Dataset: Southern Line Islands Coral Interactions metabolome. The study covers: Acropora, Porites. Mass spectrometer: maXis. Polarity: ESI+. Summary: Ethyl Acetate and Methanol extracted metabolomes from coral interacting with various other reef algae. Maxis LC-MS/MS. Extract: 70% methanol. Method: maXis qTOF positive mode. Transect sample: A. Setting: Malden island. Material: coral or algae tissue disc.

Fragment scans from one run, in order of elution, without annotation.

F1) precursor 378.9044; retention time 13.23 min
106.9574 <55.3>
139.0778 <54.2>
165.0526 <50.0>
209.0544 <67.0>
236.0157 <60.6>
238.1578 <51.1>
263.1827 <51.1>
264.8676 <50.0>
359.2574 <59.6>
360.2729 <50.0>
377.1292 <87.3>
377.1647 <50.0>
377.2243 <100.0>
377.2771 <77.6>

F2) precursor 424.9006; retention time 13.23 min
170.0504 <13.2>
179.0984 <13.2>
195.0941 <22.1>
214.9143 <23.2>
220.9348 <95.1>
253.1450 <16.0>
270.9955 <16.0>
271.2085 <16.0>
288.9205 <100.0>
289.9148 <13.8>
292.8638 <13.5>
334.1683 <14.0>
355.1797 <13.8>
423.2351 <16.0>

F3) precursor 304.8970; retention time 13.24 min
136.1083 <64.0>
137.0689 <62.7>
199.9444 <65.3>
205.0764 <68.0>
226.8899 <70.7>
231.0913 <60.0>
232.8890 <62.7>
236.8696 <58.6>
237.1882 <61.3>
276.8655 <60.0>
292.1082 <62.7>
302.2845 <60.0>
303.1503 <100.0>
303.1762 <72.0>

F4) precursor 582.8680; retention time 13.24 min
122.9255 <46.3>
174.9331 <44.4>
185.1090 <44.4>
194.0919 <42.6>
254.1308 <46.3>
267.1241 <51.9>
288.9177 <100.0>
294.9588 <46.3>
308.8894 <54.6>
441.9036 <42.6>
474.8412 <71.3>
515.0151 <48.1>
570.0005 <55.6>
580.8716 <52.8>

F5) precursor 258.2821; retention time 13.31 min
73.9403 <57.6>
118.9161 <48.1>
121.9894 <42.5>
127.9000 <42.5>
134.9405 <41.5>
141.9252 <47.2>
158.9278 <100.0>
163.0082 <52.8>
186.9685 <44.3>
200.8994 <46.2>
207.0247 <43.4>
210.9666 <47.2>
214.0332 <51.9>
229.9456 <45.3>

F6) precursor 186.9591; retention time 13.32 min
95.9751 <30.2>
98.9623 <26.4>
115.9806 <27.7>
116.9712 <43.4>
117.9479 <30.2>
118.9682 <28.3>
119.0203 <27.1>
121.9674 <30.8>
123.1153 <27.1>
126.9643 <100.0>
144.9740 <34.6>
148.9581 <28.3>
153.9318 <29.6>
174.9805 <32.1>

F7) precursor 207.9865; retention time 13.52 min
98.9614 <31.8>
104.9580 <29.5>
120.9538 <22.2>
122.0754 <26.1>
138.0519 <19.9>
138.9623 <100.0>
141.9587 <19.9>
157.0567 <29.5>
158.9530 <30.1>
168.9519 <22.2>
174.9834 <19.3>
177.0006 <19.9>
178.0773 <29.5>
196.8776 <21.6>

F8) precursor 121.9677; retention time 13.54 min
102.0121 <100.0>
103.9612 <74.4>
107.0707 <29.8>

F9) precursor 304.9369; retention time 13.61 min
158.9956 <47.9>
164.9172 <42.6>
175.0307 <47.9>
193.0859 <43.6>
202.9048 <45.8>
208.8849 <43.6>
208.9453 <100.0>
224.8860 <50.0>
228.9363 <44.7>
233.9474 <46.8>
237.0934 <47.9>
263.9046 <56.4>
265.1076 <43.6>
303.1654 <54.2>

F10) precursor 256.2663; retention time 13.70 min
101.9486 <46.3>
103.9590 <44.4>
116.9794 <50.9>
144.9476 <38.9>
168.9309 <38.9>
177.8990 <44.4>
183.9105 <100.0>
191.9432 <48.1>
198.9183 <60.2>
199.9236 <48.1>
201.9530 <46.3>
210.8914 <47.2>
233.0255 <38.9>
234.9374 <40.7>

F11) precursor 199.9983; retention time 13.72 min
96.9367 <29.1>
106.9951 <38.2>
120.9516 <81.2>
138.9585 <100.0>
140.9533 <30.9>
149.0473 <30.9>
156.9629 <74.6>
158.9735 <57.0>
174.9741 <53.3>
176.9819 <42.4>
177.9840 <26.7>
178.9837 <34.5>
180.9382 <29.1>
192.9870 <27.9>

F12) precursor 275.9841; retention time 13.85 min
102.9974 <41.1>
126.0386 <31.8>
167.9218 <47.7>
173.8843 <29.8>
174.8857 <28.5>
185.9249 <25.8>
196.0599 <30.5>
198.9326 <34.4>
201.9276 <28.5>
205.9351 <33.1>
214.9048 <31.8>
216.9362 <49.0>
234.9512 <100.0>
236.9491 <26.5>

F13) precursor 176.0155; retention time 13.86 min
116.9709 <22.4>
117.9307 <26.3>
122.9498 <23.7>
134.0450 <26.3>
134.9406 <27.6>
138.9470 <27.6>
138.9629 <35.5>
148.9478 <29.6>
149.9454 <25.7>
156.9624 <100.0>
158.9684 <42.1>
166.0231 <24.3>

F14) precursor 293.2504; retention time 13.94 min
135.0978 <63.0>
147.0761 <49.3>
156.9592 <34.3>
160.1268 <65.8>
162.9369 <74.0>
185.9081 <72.6>
205.8895 <46.6>
212.9109 <35.6>
216.9404 <42.5>
218.8795 <63.0>
222.8608 <58.9>
242.9611 <100.0>
260.1693 <49.3>
263.9065 <50.7>

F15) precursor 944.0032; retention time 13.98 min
211.1778 <34.3>
277.1107 <35.7>
347.2611 <25.7>
380.2859 <24.3>
513.8731 <10.0>
671.5167 <28.6>
724.7307 <23.6>
729.7222 <21.4>
743.6323 <37.1>
745.6635 <25.0>
803.6519 <17.1>
804.6734 <19.3>
929.3671 <17.1>
944.0034 <100.0>
